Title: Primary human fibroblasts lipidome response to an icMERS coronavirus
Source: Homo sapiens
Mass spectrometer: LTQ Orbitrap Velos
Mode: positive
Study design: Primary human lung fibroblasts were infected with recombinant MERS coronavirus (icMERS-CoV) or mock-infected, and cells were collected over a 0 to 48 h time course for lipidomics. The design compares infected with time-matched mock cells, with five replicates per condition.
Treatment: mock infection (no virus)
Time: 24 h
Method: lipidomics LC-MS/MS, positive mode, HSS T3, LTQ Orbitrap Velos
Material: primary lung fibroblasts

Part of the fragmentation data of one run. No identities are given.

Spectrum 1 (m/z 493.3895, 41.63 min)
475.532 100
349.346 84
433.381 30
435.439 15
448.383 10
270.259 8
476.507 8
447.156 7
434.397 7
294.307 7

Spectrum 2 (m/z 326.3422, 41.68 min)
251.017 100
308.375 78
309.349 44
266.207 33
264.726 23
284.332 23
127.079 22
192.141 18
132.129 13
175.014 12

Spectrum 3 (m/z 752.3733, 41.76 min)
184.107 100
665.530 99
693.536 71
735.604 48
647.282 26
627.650 18
734.409 16
596.357 16
315.261 15
717.481 14

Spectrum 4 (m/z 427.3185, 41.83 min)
269.133 100
409.382 60
307.243 47
287.266 42
217.122 38
315.304 27
410.440 27
129.001 17
367.219 11
369.246 11

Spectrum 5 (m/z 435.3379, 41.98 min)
417.501 100
291.191 77
277.265 75
290.213 60
127.064 60
141.061 59
276.329 59
85.024 42
142.129 40
128.130 30

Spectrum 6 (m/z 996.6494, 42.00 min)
978.803 100
687.608 24
938.579 21
503.389 19
613.773 18
976.943 18
816.773 17
834.735 16
870.615 15
712.496 14

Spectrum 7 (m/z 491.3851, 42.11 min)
473.458 100
474.504 29
446.391 24
431.432 24
433.403 17
445.411 15
403.464 13
459.233 9
361.293 7
417.437 7

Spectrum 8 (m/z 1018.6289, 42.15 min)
856.691 100
857.786 30
955.500 2

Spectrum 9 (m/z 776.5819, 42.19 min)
183.987 100
758.726 28
591.666 17
689.595 7
652.804 5
556.413 2
767.069 2
716.935 2
512.495 2
678.699 2

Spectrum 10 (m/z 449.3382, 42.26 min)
431.462 100
123.166 28
109.085 10
393.429 9
151.184 7
165.104 6
381.437 5
404.719 5
392.337 4
307.377 4

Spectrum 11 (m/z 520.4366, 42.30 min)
503.461 100
502.468 66
460.438 18
462.474 15
504.275 14
485.406 9
464.401 7
433.330 6
474.537 6
484.386 6

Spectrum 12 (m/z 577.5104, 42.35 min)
266.173 100
559.529 79
238.139 69
237.252 65
265.216 64
569.067 46
560.575 43
239.231 41
519.474 40
321.395 33

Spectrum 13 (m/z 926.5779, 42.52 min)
841.557 100
866.737 63
908.927 60
842.696 59
287.017 58
666.744 48
883.058 47
867.878 36
644.495 27
868.662 26

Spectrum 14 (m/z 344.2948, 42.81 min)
327.295 100
106.034 25
95.036 23
232.265 21
329.331 19
326.233 18
114.118 18
236.069 16
255.311 16
299.009 14

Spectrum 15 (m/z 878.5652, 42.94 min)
286.947 100
861.732 15
791.590 11
860.693 8
819.877 6
597.350 5
573.679 4
623.602 4
561.792 3
184.094 3

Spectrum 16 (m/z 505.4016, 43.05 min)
487.487 100
445.433 20
488.311 19
496.983 17
460.336 12
363.252 12
421.690 11
443.529 10
459.495 10
489.107 10

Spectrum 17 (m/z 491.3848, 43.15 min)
473.515 100
446.461 36
431.526 17
474.482 16
445.519 14
263.164 10
472.852 9
482.882 9
455.347 8
433.458 7

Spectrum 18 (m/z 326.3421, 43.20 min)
251.029 100
309.273 34
266.173 25
267.296 18
132.121 16
183.153 13
174.980 11
299.173 9
280.222 8
237.222 8

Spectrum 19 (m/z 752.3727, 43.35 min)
665.543 100
183.972 59
392.419 22
735.613 18
666.514 17
572.999 13
632.752 12
694.842 11
708.671 11
724.797 8

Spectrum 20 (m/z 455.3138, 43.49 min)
437.443 100
438.514 73
329.288 40
315.367 28
395.420 20
397.328 15
427.370 14
367.427 13
381.710 13
300.343 12

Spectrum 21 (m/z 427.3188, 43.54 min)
269.189 100
409.455 46
287.317 23
315.289 22
185.181 16
410.431 14
371.429 12
217.219 11
141.071 8
129.037 8

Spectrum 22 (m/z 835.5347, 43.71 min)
776.795 100
650.558 63
652.868 23
575.713 18
817.906 14
747.765 12
775.683 12
748.732 10
737.595 9
761.333 9

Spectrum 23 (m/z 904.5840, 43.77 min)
287.064 100
599.373 42
845.808 40
879.730 28
339.283 27
633.906 23
625.753 21
887.757 21
645.700 17
819.701 14

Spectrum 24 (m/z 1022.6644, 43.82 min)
1004.555 100
518.563 85
1005.231 71
980.602 52
842.707 40
1013.503 40
879.336 33
937.812 27
700.440 24
688.498 24

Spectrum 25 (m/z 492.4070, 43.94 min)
448.352 100
447.412 12
475.461 12
446.489 2
433.433 2
457.448 2
482.516 1
435.382 1
419.464 1

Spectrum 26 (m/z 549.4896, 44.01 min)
341.351 100
493.447 61
531.544 24
313.317 23
237.261 15
541.204 12
533.808 7
532.669 6
211.160 5
489.434 5

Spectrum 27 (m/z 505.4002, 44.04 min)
496.805 100
469.537 87
447.466 55
449.405 43
393.408 38
486.931 32
488.458 32
431.359 29
418.770 21
153.078 18

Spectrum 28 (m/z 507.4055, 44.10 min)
489.520 100
490.534 17
447.493 13
253.102 12
225.143 12
448.494 11
471.570 9
451.282 8
498.712 7
462.365 6

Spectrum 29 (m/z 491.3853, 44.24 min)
473.511 100
446.418 32
431.438 24
433.516 23
474.650 15
193.222 12
482.213 11
267.131 10
445.755 9
455.451 8

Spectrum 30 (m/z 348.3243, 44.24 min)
348.326 100
112.076 9
330.312 7
154.122 6
334.802 6
97.040 5
232.001 5
95.031 5
129.086 5
336.114 5

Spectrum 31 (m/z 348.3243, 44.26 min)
330.301 100
340.326 25
290.050 24
253.274 24
331.388 21
179.113 17
316.777 15
305.197 13
252.182 12
248.158 12

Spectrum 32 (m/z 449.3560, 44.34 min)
141.050 100
309.203 94
308.212 86
142.078 74
291.215 67
290.135 59
85.113 41
431.487 41
99.046 31
307.202 26

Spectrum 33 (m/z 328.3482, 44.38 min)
253.045 100
251.034 87
311.110 62
298.350 28
291.831 27
283.261 26
252.044 26
265.171 24
175.057 17
165.179 15

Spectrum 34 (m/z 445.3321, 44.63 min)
427.463 100
429.190 68
139.085 35
287.149 25
289.202 25
307.297 18
141.140 18
428.281 6
328.384 6
436.869 5

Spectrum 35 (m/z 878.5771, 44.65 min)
791.539 100
287.007 33
792.695 17
860.698 17
759.533 16
184.050 13
839.527 9
800.321 8
732.636 8
613.288 7

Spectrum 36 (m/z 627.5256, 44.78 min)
340.375 100
341.348 67
339.370 39
609.694 15
610.607 5
469.469 5
204.148 5
352.379 4
269.280 4
569.550 4

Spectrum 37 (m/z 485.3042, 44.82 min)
468.537 100
466.755 55
439.334 43
450.485 33
425.501 32
409.360 31
443.760 26
442.477 25
429.449 23
449.531 22

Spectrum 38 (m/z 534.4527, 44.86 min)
516.454 100
517.589 70
525.605 43
199.091 25
447.455 20
351.320 18
439.256 12
475.379 10
503.732 10
486.531 8

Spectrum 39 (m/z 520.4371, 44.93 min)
503.507 100
502.688 80
447.510 32
475.696 14
484.521 13
478.572 11
511.936 11
460.238 10
464.727 9
437.446 8

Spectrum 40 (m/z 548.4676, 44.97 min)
530.523 100
531.469 64
488.428 40
539.589 26
394.457 23
313.327 19
237.240 16
199.141 16
503.519 15
513.617 13

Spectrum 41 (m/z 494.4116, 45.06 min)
439.202 100
365.161 31
383.141 18
149.024 16
279.860 15
467.722 15
297.935 15
306.315 14

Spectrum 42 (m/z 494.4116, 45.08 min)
449.426 100
448.474 29
476.550 15
477.478 7
439.445 4
447.497 3
434.420 2
436.685 2

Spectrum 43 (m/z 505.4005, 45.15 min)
487.565 100
488.590 28
449.406 16
435.523 15
447.497 14
372.242 10
422.968 9
463.026 9
477.773 9
331.350 8

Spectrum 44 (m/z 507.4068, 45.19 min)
489.525 100
490.561 24
448.470 22
447.379 16
409.469 15
449.503 14
225.099 14
132.165 12
477.466 9
407.415 8

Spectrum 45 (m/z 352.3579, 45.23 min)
334.331 100
320.392 58
268.268 52
226.238 51
254.293 48
240.286 44
184.163 43
335.339 42
292.364 41
142.093 41

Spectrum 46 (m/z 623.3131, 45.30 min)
606.233 100
267.235 54
322.000 37
249.267 5
604.517 4
567.527 3
370.981 3
167.130 1
606.921 1
266.076 1

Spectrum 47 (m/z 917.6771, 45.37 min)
470.401 100
469.404 62
471.377 54
286.965 4
471.978 2
899.735 1

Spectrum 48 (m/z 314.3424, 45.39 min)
297.327 100
253.878 24
229.063 21
187.073 17
258.317 11
92.016 8
169.205 7
183.154 6
147.124 6
140.087 5

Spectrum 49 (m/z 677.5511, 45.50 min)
184.074 100
185.077 27
186.078 13
125.000 1

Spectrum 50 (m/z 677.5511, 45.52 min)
184.006 100
185.003 31
185.979 19
659.766 17
621.669 1
165.985 1

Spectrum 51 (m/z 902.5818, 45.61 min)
469.504 100
782.878 71
456.485 70
884.962 55
717.852 44
470.528 44
698.622 40
455.481 35
839.659 30
842.754 29

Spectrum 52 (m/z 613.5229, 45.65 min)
339.301 100
327.289 43
325.238 33
596.251 21
595.563 12
257.309 8
358.154 8
357.083 5
271.247 4
372.163 4

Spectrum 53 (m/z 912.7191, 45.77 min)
912.716 100
652.608 28
894.822 12
825.435 11
827.635 10
750.658 10
651.477 8
370.288 6
896.046 5
853.703 5

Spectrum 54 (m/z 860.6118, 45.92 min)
843.772 100
676.756 28
601.754 24
519.661 22
518.924 22
469.494 21
776.683 19
844.826 18
470.454 17
699.660 16

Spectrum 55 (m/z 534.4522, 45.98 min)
516.604 100
517.571 82
525.574 47
447.495 30
512.861 20
492.564 18
393.424 18
490.778 17
330.348 16
474.566 15

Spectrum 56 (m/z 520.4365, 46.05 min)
503.490 100
502.602 64
447.519 33
464.507 9
462.465 9
357.750 8
270.303 8
460.519 7
484.591 6
476.471 5

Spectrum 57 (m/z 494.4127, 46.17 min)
449.377 100
448.448 24
476.491 11
477.509 6
475.533 1
439.262 1
291.205 1
209.181 1
459.487 1
434.397 1

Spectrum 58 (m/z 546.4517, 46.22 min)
529.435 100
518.533 82
363.380 66
528.386 34
434.406 32
519.492 22
447.448 22
137.990 11
488.458 11
406.360 9

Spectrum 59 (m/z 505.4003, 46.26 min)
487.558 100
407.250 16
249.224 10
428.360 9
285.347 9
486.440 8
151.021 7
417.446 7
473.501 7
488.486 6

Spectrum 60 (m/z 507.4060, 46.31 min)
489.496 100
490.540 18
462.501 10
253.136 5
381.434 5
270.973 4
241.167 4
451.479 3
395.350 3
419.487 3

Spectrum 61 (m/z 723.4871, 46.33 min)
665.672 100
538.601 75
183.943 53
706.727 33
599.703 28
663.535 25
664.651 25
625.574 23
705.577 18
704.911 17

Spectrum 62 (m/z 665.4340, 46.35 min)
647.503 100
609.411 36
591.435 12
648.366 3
553.299 3
541.441 2
630.421 1

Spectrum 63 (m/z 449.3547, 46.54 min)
290.164 100
291.154 87
141.075 67
142.065 50
289.150 32
85.048 23
309.179 20
99.036 20
308.203 16
143.076 12

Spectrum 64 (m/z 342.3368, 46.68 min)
282.316 100

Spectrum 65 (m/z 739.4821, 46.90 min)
680.579 100
503.451 17
679.872 14
615.746 12
556.559 12
598.620 11
603.656 11
681.690 9
721.686 8
265.220 7

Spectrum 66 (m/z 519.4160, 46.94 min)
501.611 100
463.369 71
502.582 19
483.713 9
459.561 9
511.076 8
491.699 8
474.694 8
473.745 8
193.147 8

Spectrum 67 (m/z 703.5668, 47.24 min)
184.013 100
185.016 25
685.666 14
185.991 11
684.731 2

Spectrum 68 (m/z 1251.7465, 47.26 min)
1251.750 100
885.721 29
1047.785 20
886.738 12
884.736 9
1048.764 8
1046.741 4

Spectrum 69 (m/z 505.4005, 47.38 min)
487.499 100
488.445 24
447.520 15
449.319 13
261.249 11
497.199 11
491.535 10
475.489 10
293.319 9
417.432 9

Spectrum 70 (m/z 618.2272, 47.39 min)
600.539 100
599.639 91
601.522 55
447.816 33
558.659 26
544.624 23
581.596 19
543.367 16
360.425 15
499.539 15

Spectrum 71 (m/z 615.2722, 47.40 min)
598.347 100
239.215 44
597.669 33
342.114 16
240.267 11
241.269 9
340.113 8
341.123 6
596.407 5
327.277 1

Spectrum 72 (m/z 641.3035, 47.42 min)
146.982 100
262.254 82
95.085 56
616.105 53
283.265 53
365.444 48
570.496 48
145.838 47
485.397 45
411.369 44

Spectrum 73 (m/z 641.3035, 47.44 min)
623.727 100
353.384 67
622.906 50
500.671 48
624.793 40
583.613 34
596.564 29
578.761 29
621.943 25
585.627 23

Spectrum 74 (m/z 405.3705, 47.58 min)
293.266 100
294.359 9
369.451 2
345.382 2
377.358 2
247.015 2
331.390 2
149.017 2
134.933 2
388.408 1

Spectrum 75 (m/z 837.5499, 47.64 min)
654.616 100
184.073 54
652.537 32
778.604 26
146.982 18
128.115 6
197.013 6
419.899 6
162.182 6
196.178 6

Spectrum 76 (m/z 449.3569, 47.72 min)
291.129 100
290.134 99
142.074 60
141.023 59
431.401 44
430.110 40
289.148 37
309.166 30
85.078 28
99.058 24

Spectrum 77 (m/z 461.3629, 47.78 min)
141.037 100
289.148 88
303.123 72
307.176 71
155.021 55
321.225 52
99.021 49
85.087 45
83.063 12
148.948 11

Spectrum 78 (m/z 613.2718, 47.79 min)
596.314 100
239.180 51
340.007 30
595.695 24
594.635 5
327.230 3
221.261 2
555.473 2
139.009 1
580.514 1

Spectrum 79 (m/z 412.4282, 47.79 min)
301.141 100
189.016 24
171.005 11
393.430 5
326.338 4
394.405 4
109.102 3
338.372 2
227.066 2
213.017 2

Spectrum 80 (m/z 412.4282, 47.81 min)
301.139 100
395.480 86
394.378 86
377.416 61
338.341 18
352.411 17
326.341 14
366.397 11
382.434 10
367.344 10

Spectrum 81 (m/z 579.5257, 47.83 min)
266.244 100
265.285 97
239.269 52
240.214 42
247.221 24
561.686 23
267.331 21
322.320 21
504.686 21
505.579 18

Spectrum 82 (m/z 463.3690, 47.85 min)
445.420 100
351.244 93
291.194 71
141.018 58
304.173 57
290.126 51
446.290 50
142.032 47
85.095 42
99.082 41

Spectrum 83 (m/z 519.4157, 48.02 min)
501.426 100
311.299 12
502.442 9
393.408 8
510.883 8
463.435 7
459.519 7
457.320 6
455.661 6
483.431 5

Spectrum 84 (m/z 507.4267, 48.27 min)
462.447 100
461.416 13
489.564 12
449.468 2
471.737 2
490.514 1
447.468 1
498.792 1

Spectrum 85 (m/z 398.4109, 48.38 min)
368.389 100
380.388 76
109.101 55
206.251 55
227.989 44
274.045 42
225.114 38

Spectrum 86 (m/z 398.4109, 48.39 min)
380.392 100
299.251 67
368.446 54
381.369 34
327.135 29
198.947 24
189.195 17
207.005 15
264.114 11
355.886 11

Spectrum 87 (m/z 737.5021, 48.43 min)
184.074 100
596.479 18
185.077 12
552.512 10
639.425 7
170.800 5
579.982 5
203.773 4
227.737 4
466.766 4

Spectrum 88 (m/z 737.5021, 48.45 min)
552.757 100
596.671 97
551.697 16
639.582 14
184.157 14
679.735 12
719.739 9
595.739 8
677.639 6
718.810 5

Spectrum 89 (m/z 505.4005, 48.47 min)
487.524 100
497.049 26
488.541 12
449.454 9
460.537 8
373.420 8
448.805 5
409.152 5
447.724 5
445.458 4

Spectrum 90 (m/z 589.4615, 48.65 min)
531.537 100
571.610 68
341.392 32
353.428 29
339.398 27
529.588 26
572.478 18
251.206 18
265.189 16
530.746 16

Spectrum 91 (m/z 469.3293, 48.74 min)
452.472 100
329.280 83
450.550 37
330.172 18
409.439 18
216.215 14
461.159 11
226.247 11
137.009 7
171.052 7

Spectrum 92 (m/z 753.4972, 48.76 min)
184.074 100
694.576 93
735.837 46
693.691 45
612.534 43
647.576 30
467.563 26
185.024 24
693.022 23
695.741 20

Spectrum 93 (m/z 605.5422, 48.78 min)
265.227 100
266.244 100
267.245 36
322.292 23
531.636 22
248.285 21
247.275 19
530.589 19
321.364 18
587.611 17

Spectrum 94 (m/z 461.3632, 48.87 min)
289.130 100
303.131 88
141.068 74
155.101 64
99.033 35
85.073 35
307.177 35
321.212 29
113.027 10
148.956 10

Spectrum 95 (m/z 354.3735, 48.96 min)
285.043 100
337.293 73
298.338 70
336.265 60
102.999 52
267.014 42
175.147 38
312.222 17
268.950 15
318.654 12

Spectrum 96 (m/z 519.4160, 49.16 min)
501.684 100
500.533 16
502.551 14
461.465 11
483.591 8
264.234 6
463.551 6
474.576 6
358.436 5
471.564 5

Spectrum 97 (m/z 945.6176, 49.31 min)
627.782 100
641.479 40
927.827 34
319.066 29
887.781 25
485.654 23
628.824 22
363.265 21
929.981 16
643.662 16

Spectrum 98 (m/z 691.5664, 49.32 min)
184.074 100
185.077 27
186.078 12
125.000 4

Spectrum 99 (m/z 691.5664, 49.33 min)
183.995 100
184.993 34
673.633 23
185.985 16

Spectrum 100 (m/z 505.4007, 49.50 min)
487.559 100
488.596 40
497.055 21
486.537 15
447.667 8
460.442 7
469.407 7
429.462 7
239.304 4
365.413 4
